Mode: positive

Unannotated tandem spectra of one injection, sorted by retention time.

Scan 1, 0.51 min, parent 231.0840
over 25% at m/z 231.0865.
5 to 25% at m/z 216.1126 215.0916 212.1301 192.0293 188.1263 181.0390 125.0471 111.9689.
up to 5% at m/z 229.0902 212.1022 211.0040 209.0362 204.9697 196.1048 188.0738 186.0534 182.0807 157.0498 130.0543 103.0588 99.0429.

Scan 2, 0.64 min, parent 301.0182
over 25% at m/z 221.0592 186.0902 185.0824.
5 to 25% at m/z 223.0555 222.0609 220.0483 205.0269 204.0343 200.0367 169.0621 161.0091.
up to 5% at m/z 266.0739 239.0804 189.0002 184.0750 179.0358 168.0338 159.0753 124.0521 102.0802 101.0587 89.0560.

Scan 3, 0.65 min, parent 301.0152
over 25% at m/z 221.0590 186.0908.
5 to 25% at m/z 222.0616 185.0917.
up to 5% at m/z 299.0735 156.0704.

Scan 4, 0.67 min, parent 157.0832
over 25% at m/z 157.0822.
5 to 25% at m/z 141.0904 140.0306 140.0180 138.0258 115.9443 111.9825 106.9975 83.0478.
up to 5% at m/z 139.0744 114.9748.

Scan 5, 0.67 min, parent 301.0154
over 25% at m/z 221.0583 186.0904 185.0804.
5 to 25% at m/z 301.0151 223.0534 219.0412.
up to 5% at m/z 299.1533 230.0327 222.0654 169.0622.

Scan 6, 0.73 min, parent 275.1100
over 25% at m/z 275.1115.
5 to 25% at m/z 271.0866 259.1123 255.0295 238.0900 234.0568 223.0988 221.0532 215.0889 187.1038 181.0856 173.0097 172.9558 157.0853 155.0352 151.9717 148.1168 118.0300 107.0678 86.0952.
up to 5% at m/z 227.0894 149.0539.

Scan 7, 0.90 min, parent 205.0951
over 25% at m/z 188.0708 146.0576.
5 to 25% at m/z 189.0728 188.0997 183.0119 177.0958 170.0352 169.0906 169.0495 159.0922 147.0250 143.0785 139.0491 137.0274 127.0518 121.0687 118.0635 113.0612 111.0407.
up to 5% at m/z 205.0979.

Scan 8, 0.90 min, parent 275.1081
over 25% at m/z 275.1104.
5 to 25% at m/z 259.1371 259.0092 256.0201 255.2079 239.0567 215.0840 189.0619 179.0799 173.0532 152.0706 140.1060 139.0368 116.0757 115.0589 111.0401 85.0648.

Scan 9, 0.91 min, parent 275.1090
over 25% at m/z 275.1075.
5 to 25% at m/z 260.1154 259.1280 248.0428 233.0385 229.0820 217.1080 216.1016 211.9327 205.1236 195.1383 192.0413 180.1066 160.0382 136.1204 91.0132.

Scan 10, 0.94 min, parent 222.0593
over 25% at m/z 218.0441 217.0531 186.0945 185.0854 182.9727 181.0381 166.0754 158.0572 125.0965.
5 to 25% at m/z 220.1323.

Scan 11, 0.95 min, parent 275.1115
over 25% at m/z 275.1100.
5 to 25% at m/z 259.1142 247.0831 244.0811 242.0837 217.0903 216.0796 215.0866 205.0814 192.0358 168.0381.

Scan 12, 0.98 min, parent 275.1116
over 25% at m/z 275.1097.
5 to 25% at m/z 259.0908 239.0967 232.9798 228.9935 224.9530 217.1059 217.0760 207.0555 189.0412 176.0334 174.9664 159.0796 156.9783 153.0854 147.0813 141.0839 136.0688 115.0895.
up to 5% at m/z 229.0419.

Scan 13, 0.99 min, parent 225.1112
over 25% at m/z 225.1082.
5 to 25% at m/z 196.9252 172.9543 167.0706 147.1136 123.0840.
up to 5% at m/z 137.0939.

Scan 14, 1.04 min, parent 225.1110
over 25% at m/z 225.1090.
5 to 25% at m/z 214.0728 206.0569 192.0591 184.9671 179.1384 178.0852 177.0416 167.0694 166.0442 164.0491 142.9377 131.9760 112.9760 109.1001 79.0587.
up to 5% at m/z 208.0856 178.1198 170.0626 93.0688.

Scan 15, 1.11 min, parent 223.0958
over 25% at m/z 223.0941.
5 to 25% at m/z 219.0576 215.9506 210.9788 207.1027 205.1568 205.1033 186.0296 183.0562 173.1164 159.0813 145.1024 135.1173 130.0080 116.0604 115.0365 94.9787 84.9969.

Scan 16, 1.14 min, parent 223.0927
over 25% at m/z 223.0945.
5 to 25% at m/z 171.0479 103.0378.
up to 5% at m/z 208.1097 206.1138 205.0710 179.0894 153.0985 149.0580 149.0431 147.0754 109.0968.

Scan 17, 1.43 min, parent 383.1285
over 25% at m/z 383.1314 223.0963.
5 to 25% at m/z 341.0963 313.1747 292.0094 291.0504 288.8710 242.0534 242.0226 221.0797 220.0894 220.0697 219.0257 211.0800 183.0942 172.9593 167.0697 165.0891 119.0025.

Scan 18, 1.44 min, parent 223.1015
over 25% at m/z 207.1074 206.0921 205.1244 163.1532 148.9665.

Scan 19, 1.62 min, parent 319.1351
over 25% at m/z 319.1385.
5 to 25% at m/z 303.1435 291.0725 283.1708 265.0712 261.1314 247.0484 239.0641 231.0872 216.1144 213.1241 169.0509 155.0691 151.0759 139.0421 122.0395 85.0343.
up to 5% at m/z 283.2084 184.0351.

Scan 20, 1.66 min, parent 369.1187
over 25% at m/z 369.1147 322.1306 321.1205.
5 to 25% at m/z 367.2047 367.1335 367.0982 344.0985 327.0362 313.0761 283.9409 277.0935 251.1653 251.0840 233.0741 225.1083 223.0908 210.1000 202.0282 183.0394 181.0318 171.1027 163.0270.

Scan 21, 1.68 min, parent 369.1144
over 25% at m/z 321.1224.
5 to 25% at m/z 367.1703 328.7060 322.1284 295.1156 277.0791 274.0970 256.0246 233.0670 231.0536 223.0578 221.0845 219.0643 218.0457 207.1012 189.0430 186.9882 181.0736 167.0660 167.0493 163.0229 145.0154.

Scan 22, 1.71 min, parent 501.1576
over 25% at m/z 501.1572.
5 to 25% at m/z 450.2325 353.0537 345.0913 343.1259 324.1850 317.0912 314.0328 300.0873 283.1607 277.0070 275.0258 264.0816 257.1549 235.0978 219.0492 207.0269 197.0756 171.0232 153.0732 137.0533 86.0954.

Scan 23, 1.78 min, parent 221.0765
over 25% at m/z 221.0765.
5 to 25% at m/z 203.1428 203.0702 194.9926 189.0486 180.0793 176.0774 169.0650 164.1157 161.0611 147.0995 127.0238 125.0948.
up to 5% at m/z 185.0809 182.0349 176.0408 165.0710 138.0838.

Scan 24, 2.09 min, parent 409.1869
over 25% at m/z 409.1923.
5 to 25% at m/z 407.1849 392.1959 391.1977 368.2250.
up to 5% at m/z 407.2276 407.1472 407.1277 381.2171 371.0156 365.1252 343.1687 322.1746 285.0770 271.0984 254.1492 254.0894 251.1264 241.1459 227.0770 207.0951 173.0937.

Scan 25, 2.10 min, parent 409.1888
over 25% at m/z 409.1928 391.2007.
5 to 25% at m/z 407.1850 406.6760 368.2251.
up to 5% at m/z 407.2547 400.1669 392.1921 371.0855 370.9549 310.0255 289.0628 261.0655 260.1554 249.1367 232.0988 218.1395 214.0818 167.0296 151.0458 121.0602 95.0849.

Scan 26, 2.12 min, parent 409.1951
over 25% at m/z 409.1981 391.1925.
5 to 25% at m/z 407.1894.
up to 5% at m/z 407.2291 393.2166 392.1850 391.1362 368.2048 357.0608 345.0055 308.0736 289.0966 272.0686 265.0567 218.1476 216.9467 209.0978 209.0754 195.0897 184.1043 183.0986 183.0634.

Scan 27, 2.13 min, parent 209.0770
over 25% at m/z 209.0780.
5 to 25% at m/z 203.9950 195.0206 193.0897 191.1452 181.0481 177.0574 163.0893 161.0722 151.1132 151.0833 149.0983 147.0320 138.0551 127.0812 123.0840 122.1129 109.0603 92.0566.
up to 5% at m/z 166.0690 153.0907 130.0693.

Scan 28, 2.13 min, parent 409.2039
over 25% at m/z 409.2032 391.1940.
5 to 25% at m/z 407.1922 392.1985 368.2302 223.0968.
up to 5% at m/z 368.2766 348.1049 345.1822 345.1185 323.1982 322.1519 283.1610 283.0637 277.1000 250.0612 247.0869 207.1009 160.0872 151.0643 149.0610 110.0370.

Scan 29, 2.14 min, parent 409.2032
over 25% at m/z 409.1979 391.1967.
5 to 25% at m/z 407.1924 392.1957.
up to 5% at m/z 405.1767 393.1718 391.1411 363.3096 306.1870 288.0910 279.1021 267.1251 237.1326 209.0803 207.1391 207.0390 203.0254 198.1227 189.0510 187.0918 147.0483 125.0583.

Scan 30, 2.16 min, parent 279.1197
over 25% at m/z 279.1209.
5 to 25% at m/z 277.0598 273.0297 253.1403 243.1624 243.1143 195.1395 194.0752 156.0089 153.0514 150.0244 120.0853.
up to 5% at m/z 262.0707 259.0728 249.0786 238.0698 237.0216 234.0768 203.0992 161.0970 147.0540 134.0679.
